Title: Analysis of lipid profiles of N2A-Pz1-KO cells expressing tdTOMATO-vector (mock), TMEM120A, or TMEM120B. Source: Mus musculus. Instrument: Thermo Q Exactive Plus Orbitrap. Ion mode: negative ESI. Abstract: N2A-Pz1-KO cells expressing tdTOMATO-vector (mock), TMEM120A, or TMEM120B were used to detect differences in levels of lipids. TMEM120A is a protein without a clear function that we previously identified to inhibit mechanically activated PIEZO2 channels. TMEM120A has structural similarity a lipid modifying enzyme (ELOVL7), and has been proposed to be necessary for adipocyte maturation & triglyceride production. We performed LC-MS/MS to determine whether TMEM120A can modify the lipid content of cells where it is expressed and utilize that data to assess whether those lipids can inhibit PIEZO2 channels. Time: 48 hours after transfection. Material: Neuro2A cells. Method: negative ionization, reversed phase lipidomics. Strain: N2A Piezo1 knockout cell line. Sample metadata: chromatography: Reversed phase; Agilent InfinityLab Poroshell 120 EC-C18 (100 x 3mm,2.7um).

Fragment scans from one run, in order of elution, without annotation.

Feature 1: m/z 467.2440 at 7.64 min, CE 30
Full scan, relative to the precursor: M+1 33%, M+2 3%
strong (>30%): 59.0138
medium (5-30%): 97.0282 97.0335 116.8445 215.0723 220.9367 273.0951 302.9389 330.8976

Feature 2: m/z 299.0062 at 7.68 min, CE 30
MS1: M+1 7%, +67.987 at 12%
strong (>30%): 59.0137 217.0032
medium (5-30%): 174.9927
weak (<5%): 97.0276

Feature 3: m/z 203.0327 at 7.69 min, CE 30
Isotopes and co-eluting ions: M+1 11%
strong (>30%): 121.0296
medium (5-30%): 59.0138

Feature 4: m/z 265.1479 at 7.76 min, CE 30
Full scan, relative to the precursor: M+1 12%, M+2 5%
strong (>30%): 96.9602 265.1480

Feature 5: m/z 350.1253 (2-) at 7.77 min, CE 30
strong (>30%): 265.1480
medium (5-30%): 61.9882 72.7796 350.1274
weak (<5%): 97.0294

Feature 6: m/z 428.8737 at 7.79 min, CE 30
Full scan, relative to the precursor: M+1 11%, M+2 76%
strong (>30%): 265.1477
medium (5-30%): 97.0273 97.0326
weak (<5%): 221.2734 277.9586 316.2713 421.4055

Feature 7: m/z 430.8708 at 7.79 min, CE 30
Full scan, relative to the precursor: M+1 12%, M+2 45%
strong (>30%): 71.5145 97.0294
medium (5-30%): 55.5996 68.3853 71.5103 72.5921 91.7214

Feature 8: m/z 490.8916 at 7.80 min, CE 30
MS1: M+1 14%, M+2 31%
strong (>30%): 97.0282 180.8365 265.1487 384.0567

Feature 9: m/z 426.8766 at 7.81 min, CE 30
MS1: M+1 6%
strong (>30%): 97.0313
medium (5-30%): 66.9632 70.9689 82.9561 87.0271

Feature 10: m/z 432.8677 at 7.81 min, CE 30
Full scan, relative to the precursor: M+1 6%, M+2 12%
strong (>30%): 51.8932 72.7847 97.0278
medium (5-30%): 55.8374 58.3346 128.3132

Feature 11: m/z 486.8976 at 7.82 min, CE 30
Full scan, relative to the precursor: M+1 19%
strong (>30%): 97.0325 192.8210 268.0275 321.3318

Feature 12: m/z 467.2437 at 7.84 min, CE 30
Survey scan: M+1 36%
strong (>30%): 59.0137
medium (5-30%): 56.0430 225.0623 364.9869

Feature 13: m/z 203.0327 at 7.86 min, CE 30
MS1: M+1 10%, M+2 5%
strong (>30%): 121.0296
medium (5-30%): 59.0137
weak (<5%): 203.0366

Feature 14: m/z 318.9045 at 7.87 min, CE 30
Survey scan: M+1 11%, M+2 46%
strong (>30%): 59.0137 97.0298 98.9724 110.0388 155.1077 166.8722

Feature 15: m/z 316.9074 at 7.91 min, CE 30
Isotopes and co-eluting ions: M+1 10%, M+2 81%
strong (>30%): 59.0138 77.9913 97.0311 101.9370 117.9787 137.0481 161.8483

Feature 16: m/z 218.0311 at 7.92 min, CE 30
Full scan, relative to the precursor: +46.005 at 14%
strong (>30%): 218.0311
medium (5-30%): 59.0137 60.0171 175.9958
weak (<5%): 97.0319 103.9234 174.9918

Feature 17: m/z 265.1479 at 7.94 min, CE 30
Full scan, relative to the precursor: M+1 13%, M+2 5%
strong (>30%): 96.9602 265.1481

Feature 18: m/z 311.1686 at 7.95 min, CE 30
strong (>30%): 213.1500 269.2122 311.1689
weak (<5%): 59.0137 97.0313 183.0114 213.1292 229.1821 269.1844 293.2129

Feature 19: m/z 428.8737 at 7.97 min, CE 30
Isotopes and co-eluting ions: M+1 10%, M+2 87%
strong (>30%): 97.0281 265.1482
medium (5-30%): 75.9788 83.0953 121.0297

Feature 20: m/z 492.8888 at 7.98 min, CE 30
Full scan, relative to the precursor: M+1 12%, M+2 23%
strong (>30%): 59.0137 97.0318
medium (5-30%): 98.0136 224.0241

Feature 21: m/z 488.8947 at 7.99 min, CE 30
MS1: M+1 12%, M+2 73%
strong (>30%): 59.0137
medium (5-30%): 50.0693 80.0815 97.0272 97.0329 163.0424 222.8887

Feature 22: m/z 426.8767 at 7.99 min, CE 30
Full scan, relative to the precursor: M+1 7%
strong (>30%): 71.6644 71.6688 97.0290
medium (5-30%): 65.4669 68.6514 94.7450 120.9006 147.7511 386.0605

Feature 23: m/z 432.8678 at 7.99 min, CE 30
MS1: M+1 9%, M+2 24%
strong (>30%): 72.7868 94.2156 97.0297
medium (5-30%): 51.2914 59.6917 63.6551 72.8108 81.1541 99.8784 100.4096 140.3243 157.2523 166.2771 178.6104 213.2046

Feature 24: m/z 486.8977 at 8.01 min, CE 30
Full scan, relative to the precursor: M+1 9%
strong (>30%): 59.0136 97.0313
medium (5-30%): 112.9533 135.8297 282.8966 316.8582

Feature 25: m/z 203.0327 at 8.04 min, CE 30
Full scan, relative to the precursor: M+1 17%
strong (>30%): 121.0296
medium (5-30%): 59.0138

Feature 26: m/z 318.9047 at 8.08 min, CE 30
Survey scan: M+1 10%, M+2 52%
strong (>30%): 59.0138 74.0286 97.0290 147.9549 262.0998

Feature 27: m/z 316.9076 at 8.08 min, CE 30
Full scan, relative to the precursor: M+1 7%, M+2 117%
strong (>30%): 54.9127 59.0139 67.9459 97.0269 97.0334 191.2173 197.0351 234.9528

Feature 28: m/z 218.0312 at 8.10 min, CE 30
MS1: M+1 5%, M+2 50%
strong (>30%): 218.0314
medium (5-30%): 59.0138 175.9959
weak (<5%): 60.0170 68.9872 97.0287 174.9923 182.1607

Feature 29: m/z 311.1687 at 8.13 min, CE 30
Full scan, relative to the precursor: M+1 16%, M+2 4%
strong (>30%): 311.1688
weak (<5%): 183.0119

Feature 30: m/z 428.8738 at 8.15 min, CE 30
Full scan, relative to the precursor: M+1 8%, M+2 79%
strong (>30%): 71.7967 97.0312 265.1478
medium (5-30%): 52.4701 62.2688 91.5555 172.5621 187.6469

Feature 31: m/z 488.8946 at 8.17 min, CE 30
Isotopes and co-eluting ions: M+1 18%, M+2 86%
strong (>30%): 59.0137 97.0267 97.0322 344.9453 358.7007 405.0866

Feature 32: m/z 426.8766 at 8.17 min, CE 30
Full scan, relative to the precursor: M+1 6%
strong (>30%): 59.0137 97.0292
medium (5-30%): 102.1358 333.6852

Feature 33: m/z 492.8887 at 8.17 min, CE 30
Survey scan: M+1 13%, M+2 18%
strong (>30%): 59.0139 97.0302 165.0155 254.0412 457.4174

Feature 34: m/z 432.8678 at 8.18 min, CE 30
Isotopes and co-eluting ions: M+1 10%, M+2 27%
strong (>30%): 54.9795 64.9047 94.9373 97.0300 209.0206 216.1287 248.1998 280.7462 380.8081

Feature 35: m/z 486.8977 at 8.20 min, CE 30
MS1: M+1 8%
strong (>30%): 59.0138 97.0303 161.8532 178.2260

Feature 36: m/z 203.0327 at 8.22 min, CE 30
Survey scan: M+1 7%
strong (>30%): 121.0295
medium (5-30%): 59.0137
weak (<5%): 72.0828 203.0356

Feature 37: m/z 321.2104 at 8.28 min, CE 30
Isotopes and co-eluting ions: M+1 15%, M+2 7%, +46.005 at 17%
strong (>30%): 321.2110
medium (5-30%): 79.9576
weak (<5%): 59.0137 78.9591 80.9652 97.0298 138.1498 141.0170 156.9102 250.9453 279.7749

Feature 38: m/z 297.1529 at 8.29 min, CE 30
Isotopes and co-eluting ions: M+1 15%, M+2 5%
strong (>30%): 297.1533
weak (<5%): 97.0291 183.0123 198.2016 278.9952

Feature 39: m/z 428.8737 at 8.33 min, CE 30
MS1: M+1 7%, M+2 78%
strong (>30%): 71.3382
medium (5-30%): 62.4540 76.6667 81.1478 97.0321 137.1927

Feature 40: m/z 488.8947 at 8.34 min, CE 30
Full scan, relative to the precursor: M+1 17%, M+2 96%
strong (>30%): 59.0137 97.0294 104.0155 206.8230 325.1863 380.0529
medium (5-30%): 153.1395

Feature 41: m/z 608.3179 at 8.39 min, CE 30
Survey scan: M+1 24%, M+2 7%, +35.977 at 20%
strong (>30%): 59.0137 141.0172
medium (5-30%): 53.0644 71.0750 97.0295 259.2900 270.0738 520.1349 568.5489

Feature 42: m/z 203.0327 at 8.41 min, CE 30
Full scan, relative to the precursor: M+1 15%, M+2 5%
strong (>30%): 121.0296
medium (5-30%): 59.0137

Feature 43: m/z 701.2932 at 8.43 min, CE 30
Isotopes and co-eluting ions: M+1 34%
strong (>30%): 97.0308 152.9960 241.0127 303.2339 315.0503 619.2891
medium (5-30%): 90.9378 110.9489 344.8867 348.0463 418.9309 498.9011 507.4732

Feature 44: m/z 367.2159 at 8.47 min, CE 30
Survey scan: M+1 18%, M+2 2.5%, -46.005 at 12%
strong (>30%): 367.2161
medium (5-30%): 96.9602 121.0296 203.0330
weak (<5%): 57.9720 59.0138 68.9161 97.0281 97.0339 202.9890

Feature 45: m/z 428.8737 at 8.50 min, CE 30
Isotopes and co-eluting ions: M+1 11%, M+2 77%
strong (>30%): 59.0137 71.7514 97.0315 102.0563
medium (5-30%): 53.3890 61.2083 63.2267

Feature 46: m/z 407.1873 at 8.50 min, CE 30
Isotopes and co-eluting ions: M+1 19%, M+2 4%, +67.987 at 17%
strong (>30%): 152.9960 325.1844
medium (5-30%): 78.9589

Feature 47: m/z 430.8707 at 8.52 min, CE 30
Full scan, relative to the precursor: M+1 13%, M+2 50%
strong (>30%): 63.9353 65.0912 96.1021 97.0287 257.1534 289.1788 325.1855

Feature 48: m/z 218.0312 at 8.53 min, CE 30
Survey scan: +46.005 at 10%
strong (>30%): 218.0314
medium (5-30%): 59.0138 60.0170 175.9961
weak (<5%): 51.9278 72.0653 87.0066 97.0299 158.0127

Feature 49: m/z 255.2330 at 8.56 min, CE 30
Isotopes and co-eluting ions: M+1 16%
strong (>30%): 255.2332
weak (<5%): 59.0516 61.9012 97.0293 109.0147 129.0557 154.9473 172.9576

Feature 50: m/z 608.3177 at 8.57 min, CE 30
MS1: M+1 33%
strong (>30%): 59.0137 97.0314 141.0169
medium (5-30%): 73.8764 83.1011 126.9978 152.9966 288.8239 520.2446 548.0887

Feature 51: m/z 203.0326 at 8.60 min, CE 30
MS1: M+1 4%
strong (>30%): 121.0296
medium (5-30%): 59.0138
weak (<5%): 203.0351

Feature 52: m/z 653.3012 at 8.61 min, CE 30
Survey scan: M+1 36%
strong (>30%): 78.9590 653.3018
medium (5-30%): 97.0267 97.0324 106.1158 285.1270 311.1832 325.1848 447.1352 453.1515 606.3013 644.9000

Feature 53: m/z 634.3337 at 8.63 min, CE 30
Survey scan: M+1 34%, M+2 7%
strong (>30%): 59.0137 141.0170
medium (5-30%): 97.0290 250.0030 476.5323 489.7246
weak (<5%): 244.7420

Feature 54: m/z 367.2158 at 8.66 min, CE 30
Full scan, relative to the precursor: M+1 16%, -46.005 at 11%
strong (>30%): 367.2159
medium (5-30%): 96.9602 97.0268 121.0298 203.0323
weak (<5%): 51.9439 59.0138 97.0332 262.9885

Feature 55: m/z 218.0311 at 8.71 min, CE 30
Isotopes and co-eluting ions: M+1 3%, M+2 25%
strong (>30%): 218.0314
weak (<5%): 59.0137 60.0171 86.0107 87.0067 97.0279 158.0121 175.9956 198.9839 200.0196

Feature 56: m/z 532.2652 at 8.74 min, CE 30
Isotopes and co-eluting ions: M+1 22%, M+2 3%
strong (>30%): 253.2175
medium (5-30%): 450.2623

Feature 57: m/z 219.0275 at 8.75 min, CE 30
strong (>30%): 219.0280
weak (<5%): 59.0137 61.0180 87.0067 91.0805 97.0271 97.0323 159.0084 162.1457 175.1429 201.0175

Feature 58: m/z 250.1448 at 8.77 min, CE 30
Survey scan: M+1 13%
strong (>30%): 250.1450
weak (<5%): 62.0221 72.7840 72.7889 97.0314

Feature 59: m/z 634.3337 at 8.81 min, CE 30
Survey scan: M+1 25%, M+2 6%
strong (>30%): 59.0137 141.0170
medium (5-30%): 97.0267 97.0324

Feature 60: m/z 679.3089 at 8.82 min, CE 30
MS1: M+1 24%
strong (>30%): 152.9960 241.0124 281.2484 597.3062
medium (5-30%): 78.9591 84.9102 97.0309 126.1679 182.8290 315.0481 423.3267 460.0225 612.2060

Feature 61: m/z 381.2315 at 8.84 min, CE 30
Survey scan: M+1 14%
strong (>30%): 381.2318
medium (5-30%): 96.9602 217.0026
weak (<5%): 59.0137 90.0199 90.8670 97.0276 97.0326 97.9733 122.9759 152.9957 212.8582 246.9681 261.7749 373.4507

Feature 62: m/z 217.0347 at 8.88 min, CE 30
strong (>30%): 59.0137 174.9926 217.0352
weak (<5%): 97.0307 121.0294

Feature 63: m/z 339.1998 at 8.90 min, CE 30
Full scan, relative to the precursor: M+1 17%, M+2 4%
strong (>30%): 339.2000
weak (<5%): 72.0336 183.0120

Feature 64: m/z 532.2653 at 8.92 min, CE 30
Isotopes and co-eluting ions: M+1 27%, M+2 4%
strong (>30%): 253.2175
medium (5-30%): 196.0380 450.2628

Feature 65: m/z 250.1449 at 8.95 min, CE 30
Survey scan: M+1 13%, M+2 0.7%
strong (>30%): 250.1450
weak (<5%): 72.0940

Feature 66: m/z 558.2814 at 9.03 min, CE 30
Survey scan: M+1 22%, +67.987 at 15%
strong (>30%): 279.2331
medium (5-30%): 476.2785

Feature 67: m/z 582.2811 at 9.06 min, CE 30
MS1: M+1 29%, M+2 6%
strong (>30%): 303.2330
medium (5-30%): 97.0306 259.2425 500.2759

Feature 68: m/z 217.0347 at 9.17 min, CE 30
strong (>30%): 59.0137 174.9925 217.0350
medium (5-30%): 97.0313

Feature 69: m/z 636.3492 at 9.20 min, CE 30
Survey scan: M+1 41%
strong (>30%): 59.0137 141.0171
medium (5-30%): 97.0298 255.2328 320.2666 528.2141 560.7842
weak (<5%): 176.1445 270.1915 297.0319

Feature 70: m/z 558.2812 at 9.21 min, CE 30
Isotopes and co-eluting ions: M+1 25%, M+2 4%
strong (>30%): 279.2330
medium (5-30%): 196.0377 476.2779
weak (<5%): 97.0315

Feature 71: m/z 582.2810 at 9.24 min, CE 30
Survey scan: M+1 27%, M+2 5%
strong (>30%): 303.2330
medium (5-30%): 196.0386 214.0490 259.2437 500.2795
weak (<5%): 140.0119

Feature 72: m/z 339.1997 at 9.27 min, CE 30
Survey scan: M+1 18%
strong (>30%): 339.2000
weak (<5%): 84.9127 97.0274 97.0329 183.0119 283.2633

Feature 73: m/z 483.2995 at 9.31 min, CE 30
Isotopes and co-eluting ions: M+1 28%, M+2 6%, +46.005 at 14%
strong (>30%): 483.3004
medium (5-30%): 78.9591 96.9601 97.0302 152.9964 255.2338
weak (<5%): 105.0481 403.3500

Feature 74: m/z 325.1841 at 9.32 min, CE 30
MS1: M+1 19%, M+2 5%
strong (>30%): 325.1844
weak (<5%): 60.9182 97.0278 97.0344 120.9108 183.0128 184.0206
